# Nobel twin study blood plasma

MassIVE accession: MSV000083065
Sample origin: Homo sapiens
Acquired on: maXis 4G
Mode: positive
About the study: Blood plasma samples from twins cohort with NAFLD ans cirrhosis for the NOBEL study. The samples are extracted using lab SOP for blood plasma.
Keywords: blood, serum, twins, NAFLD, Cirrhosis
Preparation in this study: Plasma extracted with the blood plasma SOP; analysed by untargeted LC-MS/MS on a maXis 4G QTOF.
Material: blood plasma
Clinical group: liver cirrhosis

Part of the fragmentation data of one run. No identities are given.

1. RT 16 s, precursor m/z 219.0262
# Medium (10-30%)
159.029 174.016 203.049
# Strong (30-70%)
82.944 85.026 90.975 144.101 160.034 219.029
# Very strong (>70%)
162.049

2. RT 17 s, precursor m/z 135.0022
# Weak (<10%)
82.041 87.057 88.074 118.901
# Medium (10-30%)
86.096 87.098 88.019 88.096 119.017
# Very strong (>70%)
135.001

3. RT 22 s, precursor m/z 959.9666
# Medium (10-30%)
203.054 227.920 376.913 394.849 451.959 666.857 910.855 957.976
# Strong (30-70%)
922.004
# Very strong (>70%)
959.970

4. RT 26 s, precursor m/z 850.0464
# Weak (<10%)
211.055 245.935 246.922 319.931 451.944 616.112 675.991
# Medium (10-30%)
809.016 850.054
# Very strong (>70%)
808.005

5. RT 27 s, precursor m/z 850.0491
# Weak (<10%)
203.048 212.912 226.040 319.956 362.163 807.903 808.998
# Medium (10-30%)
675.985
# Strong (30-70%)
850.058
# Very strong (>70%)
808.004

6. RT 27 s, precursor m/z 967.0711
# Weak (<10%)
221.011 316.140 321.928 451.962 548.941 678.981 740.774
# Medium (10-30%)
789.990 923.031
# Very strong (>70%)
922.009

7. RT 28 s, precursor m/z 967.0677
# Weak (<10%)
165.940 229.915 250.908 340.957 515.973 677.957 717.499
# Medium (10-30%)
247.934 923.002
# Very strong (>70%)
922.012

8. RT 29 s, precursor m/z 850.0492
# Weak (<10%)
245.932 294.894 319.223 471.964 501.012 845.176
# Medium (10-30%)
675.986 809.001 850.042
# Very strong (>70%)
808.000

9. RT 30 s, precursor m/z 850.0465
# Weak (<10%)
212.913 258.960 319.929 642.896 655.971 676.983
# Medium (10-30%)
675.975 809.005 850.048
# Very strong (>70%)
808.004

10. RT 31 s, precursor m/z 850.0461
# Weak (<10%)
185.943 246.920 299.922 320.942 358.936 431.942 666.838
# Medium (10-30%)
809.000 850.052
# Very strong (>70%)
808.002

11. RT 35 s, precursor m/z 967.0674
# Weak (<10%)
108.123 411.946 636.978 790.001 923.009 924.856
# Medium (10-30%)
135.002 229.916 424.004
# Very strong (>70%)
922.007

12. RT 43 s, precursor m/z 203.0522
# Medium (10-30%)
145.065 160.988 163.027 178.999
# Strong (30-70%)
84.958 118.942 136.951 141.959 203.053
# Very strong (>70%)
159.971

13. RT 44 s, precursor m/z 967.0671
# Weak (<10%)
188.070 577.117 666.322
# Medium (10-30%)
175.032 565.968 598.066 789.973 923.019 955.896
# Very strong (>70%)
922.016

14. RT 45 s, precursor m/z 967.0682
# Weak (<10%)
299.063 321.917 328.836 513.867
# Medium (10-30%)
203.050 301.093 790.010 921.936 923.031
# Very strong (>70%)
922.006

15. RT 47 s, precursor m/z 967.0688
# Weak (<10%)
453.946 557.993 741.823 799.863 921.929
# Medium (10-30%)
420.998 677.977 789.997 923.014
# Very strong (>70%)
922.008

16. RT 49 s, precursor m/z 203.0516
# Medium (10-30%)
125.985 160.961 181.038 203.056
# Strong (30-70%)
113.963 118.940 136.952 178.999
# Very strong (>70%)
141.958 159.969

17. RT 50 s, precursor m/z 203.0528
# Medium (10-30%)
125.986 181.037
# Strong (30-70%)
84.959 145.018 161.010 163.026 179.000
# Very strong (>70%)
118.943 141.957 159.969

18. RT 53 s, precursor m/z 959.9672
# Medium (10-30%)
203.049 278.977 416.798 430.001 574.002 692.869 753.134 865.888
# Strong (30-70%)
922.008
# Very strong (>70%)
959.965

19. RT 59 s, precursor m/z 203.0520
# Medium (10-30%)
84.958 97.967 136.948 160.988 163.027 181.035 203.052
# Strong (30-70%)
118.942 141.957
# Very strong (>70%)
159.969

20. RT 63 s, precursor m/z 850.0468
# Weak (<10%)
246.922 299.927 363.856 379.970 444.898 575.017 649.654 675.979
# Medium (10-30%)
808.998
# Very strong (>70%)
808.001

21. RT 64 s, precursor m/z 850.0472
# Weak (<10%)
150.985 153.986 600.798
# Medium (10-30%)
264.932 299.928 398.010 442.800 809.015 850.042
# Very strong (>70%)
808.002

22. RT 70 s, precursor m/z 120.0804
# Weak (<10%)
93.036
# Medium (10-30%)
84.958 105.036
# Very strong (>70%)
120.082

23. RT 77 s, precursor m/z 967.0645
# Weak (<10%)
226.919 361.263 756.362
# Medium (10-30%)
248.919 439.495 774.452 780.758 838.121 923.020
# Very strong (>70%)
922.011

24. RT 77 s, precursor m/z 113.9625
# Weak (<10%)
110.973
# Medium (10-30%)
86.069 90.947
# Very strong (>70%)
113.964

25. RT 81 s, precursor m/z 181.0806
# Medium (10-30%)
99.041 110.070 119.053 145.015 146.058 177.978
# Strong (30-70%)
97.968 181.078
# Very strong (>70%)
141.958 159.968

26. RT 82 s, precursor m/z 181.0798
# Medium (10-30%)
90.946 113.963 118.946 138.057 139.962 156.139 157.968 177.978
# Strong (30-70%)
141.959
# Very strong (>70%)
159.968

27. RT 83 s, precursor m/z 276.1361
# Weak (<10%)
188.981
# Medium (10-30%)
186.112 212.941 231.053 233.026 251.228 257.150
# Strong (30-70%)
100.110 184.052
# Very strong (>70%)
276.135

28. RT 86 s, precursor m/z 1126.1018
# Weak (<10%)
118.064 789.996 923.014 943.992
# Medium (10-30%)
146.060 189.072 206.098
# Strong (30-70%)
922.006
# Very strong (>70%)
188.070 205.096

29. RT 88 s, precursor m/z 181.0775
# Weak (<10%)
88.944 89.938 113.961 129.981 138.062 138.986
# Medium (10-30%)
97.969 156.143
# Strong (30-70%)
141.959
# Very strong (>70%)
159.969

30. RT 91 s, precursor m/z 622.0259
# Weak (<10%)
188.072 243.936 245.936 267.945 274.932 290.931 331.955 477.986
# Medium (10-30%)
539.997
# Very strong (>70%)
622.028

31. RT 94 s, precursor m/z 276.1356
# Weak (<10%)
101.113 132.055 148.074 157.003 167.023 220.070 221.078
# Medium (10-30%)
184.052
# Strong (30-70%)
100.112
# Very strong (>70%)
276.136

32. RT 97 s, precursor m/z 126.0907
# Weak (<10%)
84.964 102.011 114.999 115.938 123.030 124.035
# Medium (10-30%)
102.973
# Very strong (>70%)
126.089

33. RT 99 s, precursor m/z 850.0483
# Weak (<10%)
228.911 236.957 238.954 244.924 248.919 297.932 563.960
# Medium (10-30%)
809.006 850.050
# Very strong (>70%)
808.001

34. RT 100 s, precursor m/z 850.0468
# Weak (<10%)
213.041 245.934 516.041 545.263 675.980 809.032
# Medium (10-30%)
185.951 227.926 299.927
# Very strong (>70%)
808.001

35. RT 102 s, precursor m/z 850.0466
# Weak (<10%)
227.922 256.960 673.962 675.961 675.998
# Medium (10-30%)
175.038 583.970 808.996 850.058
# Very strong (>70%)
808.001

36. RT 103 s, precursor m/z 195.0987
# Weak (<10%)
79.056 135.115 138.063 140.149 152.078 160.096 170.942 184.075 191.001
# Very strong (>70%)
195.098

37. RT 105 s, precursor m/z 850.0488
# Medium (10-30%)
227.926 248.913 267.123 330.856 434.665 501.028 542.973 809.007
# Strong (30-70%)
850.053
# Very strong (>70%)
808.006

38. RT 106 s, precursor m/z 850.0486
# Weak (<10%)
175.995 207.954 368.135 655.966
# Medium (10-30%)
227.928 309.079 446.308 807.870 850.047
# Very strong (>70%)
808.004

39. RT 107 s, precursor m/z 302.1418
# Weak (<10%)
115.035 132.058 140.918 283.275
# Medium (10-30%)
125.020 149.079 300.055
# Strong (30-70%)
246.077 302.146
# Very strong (>70%)
228.067

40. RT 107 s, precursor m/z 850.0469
# Medium (10-30%)
111.979 227.927 274.232 344.938 507.096 543.619 571.140 675.977 809.015
# Very strong (>70%)
808.003

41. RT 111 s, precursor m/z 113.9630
# Weak (<10%)
90.949 96.045 97.987
# Very strong (>70%)
113.962

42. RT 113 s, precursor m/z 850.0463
# Weak (<10%)
245.925 604.686 636.781 675.992 713.112
# Medium (10-30%)
317.933 438.937 635.957 850.055
# Very strong (>70%)
808.001

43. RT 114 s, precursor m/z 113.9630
# Weak (<10%)
97.063 100.936
# Very strong (>70%)
113.963

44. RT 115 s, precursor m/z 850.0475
# Weak (<10%)
359.945 441.905 442.973 443.998 472.984 543.060 807.917
# Medium (10-30%)
232.985 809.010
# Very strong (>70%)
807.999

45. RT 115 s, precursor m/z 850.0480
# Weak (<10%)
185.943 232.986 245.933 248.921 337.944 411.010 655.974
# Medium (10-30%)
809.014 850.040
# Very strong (>70%)
808.000

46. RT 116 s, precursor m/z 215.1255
# Weak (<10%)
111.988 155.064 169.944 175.983 193.061
# Medium (10-30%)
168.869 174.994 196.123 197.044
# Very strong (>70%)
215.127

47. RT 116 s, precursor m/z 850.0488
# Weak (<10%)
137.008 240.148 444.993 559.003
# Medium (10-30%)
227.926 245.939 809.007 850.045
# Strong (30-70%)
232.983
# Very strong (>70%)
808.002

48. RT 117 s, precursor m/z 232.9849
# Weak (<10%)
125.984 153.026 162.005 181.090 190.083 218.959
# Medium (10-30%)
125.937 154.991 171.036
# Very strong (>70%)
232.986

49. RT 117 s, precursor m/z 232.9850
# Weak (<10%)
84.962 93.068 133.042 135.118 145.017 147.983
# Medium (10-30%)
125.989 153.020 181.042
# Very strong (>70%)
232.985

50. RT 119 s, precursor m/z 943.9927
# Weak (<10%)
145.058 198.892 442.984 458.931
# Medium (10-30%)
232.988 344.066 488.906 664.987 669.872
# Very strong (>70%)
943.992

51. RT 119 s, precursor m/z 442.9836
# Medium (10-30%)
102.088 136.088 193.048 201.080 217.087 261.990 305.043 399.080 401.336
# Very strong (>70%)
232.985

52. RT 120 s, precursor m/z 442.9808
# Medium (10-30%)
153.030 164.982 235.186 253.139 266.054 302.041 366.719 402.038 406.993
# Very strong (>70%)
232.984

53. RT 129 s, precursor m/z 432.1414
# Medium (10-30%)
113.023 131.074 166.040 185.064 186.048 263.017 319.682 323.110
# Strong (30-70%)
184.053
# Very strong (>70%)
432.144

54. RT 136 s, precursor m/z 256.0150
# Weak (<10%)
185.124 185.156 186.986 213.977 219.214 239.148
# Medium (10-30%)
125.015 167.052 238.100
# Very strong (>70%)
256.016

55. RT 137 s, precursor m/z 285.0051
# Weak (<10%)
131.072
# Medium (10-30%)
117.057 143.072 223.967 265.980 266.982 268.977
# Strong (30-70%)
285.006
# Very strong (>70%)
225.966 267.980

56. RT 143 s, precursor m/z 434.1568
# Medium (10-30%)
115.053 169.058 186.072 203.075 212.103 220.059 264.062 334.988
# Strong (30-70%)
168.061
# Very strong (>70%)
434.159

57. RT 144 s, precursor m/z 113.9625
# Weak (<10%)
95.048 95.078
# Medium (10-30%)
91.008
# Very strong (>70%)
113.962

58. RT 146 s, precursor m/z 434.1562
# Weak (<10%)
159.024 167.866 169.056 271.991 272.114 315.060
# Medium (10-30%)
186.070 258.128
# Strong (30-70%)
168.056
# Very strong (>70%)
434.161

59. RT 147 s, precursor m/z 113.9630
# Medium (10-30%)
90.948
# Very strong (>70%)
113.964

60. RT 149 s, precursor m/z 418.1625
# Weak (<10%)
151.031
# Medium (10-30%)
115.055 116.063 133.083 169.062 170.055 339.194 362.096
# Very strong (>70%)
168.056 418.168

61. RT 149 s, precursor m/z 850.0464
# Medium (10-30%)
164.965 237.962 250.913 282.924 299.928 533.186 808.998 810.015 842.164
# Very strong (>70%)
808.009

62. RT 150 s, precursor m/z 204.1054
# Weak (<10%)
125.098
# Medium (10-30%)
83.085 101.113 113.032 123.046 145.062 176.103 187.072 193.033
# Very strong (>70%)
204.107

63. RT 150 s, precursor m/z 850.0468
# Medium (10-30%)
133.978 227.925 431.951 464.835 614.035 656.878 675.969 850.043
# Strong (30-70%)
809.000
# Very strong (>70%)
808.005

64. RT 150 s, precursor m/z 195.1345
# Medium (10-30%)
109.063 113.944 154.965 166.127 177.116
# Strong (30-70%)
100.991 163.091 178.992 188.974
# Very strong (>70%)
138.065

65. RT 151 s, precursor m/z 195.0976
# Medium (10-30%)
84.042 137.054 140.073 153.093 154.099 154.118 176.001 178.000
# Strong (30-70%)
135.044
# Very strong (>70%)
195.095

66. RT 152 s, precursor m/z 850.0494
# Weak (<10%)
175.986 488.419 632.827 701.823
# Medium (10-30%)
210.918 228.910 543.971 808.944
# Strong (30-70%)
850.055
# Very strong (>70%)
808.001

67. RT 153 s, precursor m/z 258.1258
# Medium (10-30%)
116.063 136.008 176.982 186.069 236.008 238.100 240.093
# Strong (30-70%)
217.988
# Very strong (>70%)
168.056 258.126

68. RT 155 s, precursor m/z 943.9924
# Weak (<10%)
352.339 423.196
# Medium (10-30%)
101.073 195.086 201.085 366.137 452.861 729.294 793.976
# Very strong (>70%)
943.991

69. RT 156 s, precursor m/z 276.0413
# Medium (10-30%)
142.046 143.014 163.969 199.910 201.139 233.046 233.215 253.036 267.081
# Very strong (>70%)
276.043

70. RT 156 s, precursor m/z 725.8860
# Medium (10-30%)
112.087 150.066 331.188 378.203 456.877 548.332
# Strong (30-70%)
130.064 159.096 603.300
# Very strong (>70%)
725.881

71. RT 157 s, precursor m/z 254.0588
# Weak (<10%)
92.050 99.056 160.088 238.098
# Medium (10-30%)
108.045 147.076 157.013 188.083
# Strong (30-70%)
156.010
# Very strong (>70%)
254.060

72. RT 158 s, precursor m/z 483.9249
# Medium (10-30%)
110.069 239.113 309.684 378.184 395.218 480.745
# Strong (30-70%)
130.065 132.100
# Very strong (>70%)
86.095 159.092

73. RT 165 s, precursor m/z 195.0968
# Medium (10-30%)
89.059 117.937 118.073 120.833 123.045 138.066 152.950 166.062
# Strong (30-70%)
135.042
# Very strong (>70%)
195.096

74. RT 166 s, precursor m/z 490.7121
# Medium (10-30%)
110.070 130.070 336.876 341.089 419.164 420.164 435.664 468.208 481.703
# Very strong (>70%)
490.708

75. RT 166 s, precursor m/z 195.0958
# Medium (10-30%)
110.068
# Strong (30-70%)
138.066 170.928
# Very strong (>70%)
135.043 137.057 149.028 153.076 160.992 188.973 193.000

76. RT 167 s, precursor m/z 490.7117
# Medium (10-30%)
110.073 111.079 131.000 304.104 355.118 378.128 389.152 397.651 473.735
# Very strong (>70%)
490.712

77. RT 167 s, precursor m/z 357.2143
# Medium (10-30%)
143.092 145.047 170.081 176.090 202.104 263.161
# Strong (30-70%)
123.115 216.123
# Very strong (>70%)
250.155 357.213

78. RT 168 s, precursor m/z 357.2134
# Medium (10-30%)
123.117 140.144 181.086 202.102 218.984 292.792 355.135
# Strong (30-70%)
143.094
# Very strong (>70%)
250.154 357.214

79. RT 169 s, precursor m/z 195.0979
# Medium (10-30%)
83.927 113.966 119.086 136.049 140.999 157.995 186.001
# Strong (30-70%)
98.973 173.990
# Very strong (>70%)
135.047

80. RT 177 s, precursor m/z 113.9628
# Medium (10-30%)
90.952
# Very strong (>70%)
113.963

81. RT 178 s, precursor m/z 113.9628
# Weak (<10%)
90.945
# Very strong (>70%)
113.964

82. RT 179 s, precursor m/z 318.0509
# Weak (<10%)
132.047 142.934 142.994 201.866
# Medium (10-30%)
145.055 168.076 226.072 276.262 303.135
# Very strong (>70%)
318.055

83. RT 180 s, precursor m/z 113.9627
# Weak (<10%)
105.032
# Very strong (>70%)
113.962

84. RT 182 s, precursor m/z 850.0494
# Medium (10-30%)
245.934 293.890 295.240 359.943 431.969 659.856 713.409 809.011 810.531
# Very strong (>70%)
808.005

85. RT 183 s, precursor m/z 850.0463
# Weak (<10%)
146.000 247.941 291.120 421.279 663.379 669.823 678.880
# Medium (10-30%)
809.009 850.055
# Very strong (>70%)
808.003

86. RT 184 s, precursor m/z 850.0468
# Weak (<10%)
228.907 521.771 636.976
# Medium (10-30%)
110.068 147.972 230.926 379.964 675.988 809.001
# Very strong (>70%)
807.999

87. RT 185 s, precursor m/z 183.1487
# Weak (<10%)
113.959 117.976 143.055 161.014 165.004
# Medium (10-30%)
97.967 141.958 159.970
# Very strong (>70%)
156.137 183.151

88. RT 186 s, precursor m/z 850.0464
# Medium (10-30%)
155.002 196.096 243.939 419.118 525.423 610.981 655.980 807.928 850.037
# Very strong (>70%)
807.998

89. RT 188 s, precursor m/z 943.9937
# Weak (<10%)
119.016 210.114 471.192 637.556 708.187
# Medium (10-30%)
323.084 326.975 425.451 535.159
# Very strong (>70%)
943.990

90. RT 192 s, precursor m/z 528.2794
# Medium (10-30%)
132.101 166.058 245.182 251.149 296.153 448.736 449.237 454.228
# Strong (30-70%)
453.726
# Very strong (>70%)
86.096

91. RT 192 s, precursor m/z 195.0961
# Medium (10-30%)
109.102 115.954 117.968 123.011 138.063 138.957 149.061 154.966
# Strong (30-70%)
135.042
# Very strong (>70%)
195.098

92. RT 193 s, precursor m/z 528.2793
# Medium (10-30%)
245.185 518.496 528.282
# Strong (30-70%)
132.102 251.148 406.195 453.738 454.732 525.241
# Very strong (>70%)
86.095

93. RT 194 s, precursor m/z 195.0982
# Medium (10-30%)
172.964
# Strong (30-70%)
138.064 155.028 177.978
# Very strong (>70%)
135.042 149.009

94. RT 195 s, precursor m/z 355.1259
# Strong (30-70%)
138.071 208.010 272.933 274.095 283.984 288.963 300.811 330.985 353.151
# Very strong (>70%)
323.106

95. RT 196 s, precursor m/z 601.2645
# Weak (<10%)
224.103
# Medium (10-30%)
225.103 228.124 256.114 301.146 411.151
# Strong (30-70%)
255.117 285.121 301.114
# Very strong (>70%)
601.268

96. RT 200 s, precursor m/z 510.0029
# Weak (<10%)
208.065 253.091 285.107 306.882 389.095 492.275
# Medium (10-30%)
275.127 303.117
# Strong (30-70%)
321.133
# Very strong (>70%)
207.063

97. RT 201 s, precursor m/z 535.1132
# Medium (10-30%)
233.017 315.090 351.119 369.122 378.100 396.101
# Strong (30-70%)
359.085 395.102 535.119
# Very strong (>70%)
377.094

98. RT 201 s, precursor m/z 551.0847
# Medium (10-30%)
115.961 263.001 329.047 363.049 395.058 498.504
# Strong (30-70%)
375.056 394.075 526.992
# Very strong (>70%)
393.066

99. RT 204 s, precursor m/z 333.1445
# Medium (10-30%)
211.089 231.103 231.114 240.095 291.134 302.126 315.147
# Strong (30-70%)
255.109
# Very strong (>70%)
301.115 333.146

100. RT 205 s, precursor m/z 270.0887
# Weak (<10%)
86.023 125.016 138.994 162.011 165.013 199.035 200.028 224.155
# Strong (30-70%)
198.032
# Very strong (>70%)
270.091
